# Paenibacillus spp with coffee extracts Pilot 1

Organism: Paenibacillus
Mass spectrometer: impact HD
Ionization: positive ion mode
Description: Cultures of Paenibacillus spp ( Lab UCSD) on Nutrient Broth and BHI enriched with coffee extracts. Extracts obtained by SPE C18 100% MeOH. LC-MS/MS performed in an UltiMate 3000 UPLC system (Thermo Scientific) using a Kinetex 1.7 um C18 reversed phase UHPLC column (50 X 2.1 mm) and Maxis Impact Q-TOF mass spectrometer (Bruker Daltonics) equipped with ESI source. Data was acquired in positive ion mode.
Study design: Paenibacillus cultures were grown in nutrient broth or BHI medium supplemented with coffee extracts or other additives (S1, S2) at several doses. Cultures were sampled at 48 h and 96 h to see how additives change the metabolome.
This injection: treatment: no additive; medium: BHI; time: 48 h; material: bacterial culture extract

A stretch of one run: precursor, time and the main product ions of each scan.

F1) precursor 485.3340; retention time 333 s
99.046: 10
115.044: 24
117.059: 100
118.064: 18
133.056: 14
157.098: 11
175.109: 39
233.159: 15
255.142: 21
273.148: 11
313.186: 80
314.186: 12
329.188: 11
331.196: 50
332.199: 14
371.229: 54
389.241: 88
390.246: 33
429.276: 26
445.273: 13
447.286: 84
448.289: 32

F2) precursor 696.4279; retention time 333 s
89.024: 3
117.060: 1
124.051: 1
133.056: 7
144.049: 4
157.095: 3
166.064: 3
177.088: 6
188.079: 2
210.095: 2
652.063: 4
652.401: 2
652.735: 2
666.741: 6
667.075: 5
667.411: 4
667.743: 2
681.418: 1
693.440: 25
693.942: 17
694.444: 12
696.426: 100

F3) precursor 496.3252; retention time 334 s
495.315: 4
495.817: 2
496.325: 100

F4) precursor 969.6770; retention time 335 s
966.609: 5
967.111: 5
967.649: 5
968.113: 1
969.676: 100

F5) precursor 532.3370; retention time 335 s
131.040: 2
496.325: 48
496.826: 30
497.327: 10
497.828: 2
532.336: 100

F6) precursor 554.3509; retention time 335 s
117.023: 1
229.136: 1
326.194: 1
371.194: 1
496.323: 1
518.338: 1
518.845: 1
525.347: 4
525.847: 2
526.355: 1
554.350: 100

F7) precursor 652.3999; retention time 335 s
89.024: 6
133.057: 7
144.048: 4
166.064: 4
177.087: 4
244.110: 5
608.370: 2
613.398: 3
620.406: 4
622.712: 6
623.045: 4
623.384: 3
649.413: 70
649.915: 47
650.416: 26
650.735: 2
652.399: 100

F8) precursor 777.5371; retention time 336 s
774.505: 1
775.005: 1
777.537: 100

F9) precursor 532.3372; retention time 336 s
117.023: 2
131.040: 2
495.317: 1
496.325: 43
496.827: 25
497.328: 9
497.830: 2
532.337: 100

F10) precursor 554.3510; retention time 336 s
89.023: 1
117.023: 2
496.323: 1
518.339: 1
525.347: 5
525.848: 3
526.350: 1
554.350: 100

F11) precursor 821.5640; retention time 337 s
799.522: 1
818.532: 4
819.035: 3
819.533: 2
820.037: 1
821.564: 100

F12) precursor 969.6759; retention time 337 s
966.606: 6
967.110: 7
967.660: 35
968.103: 1
969.677: 100
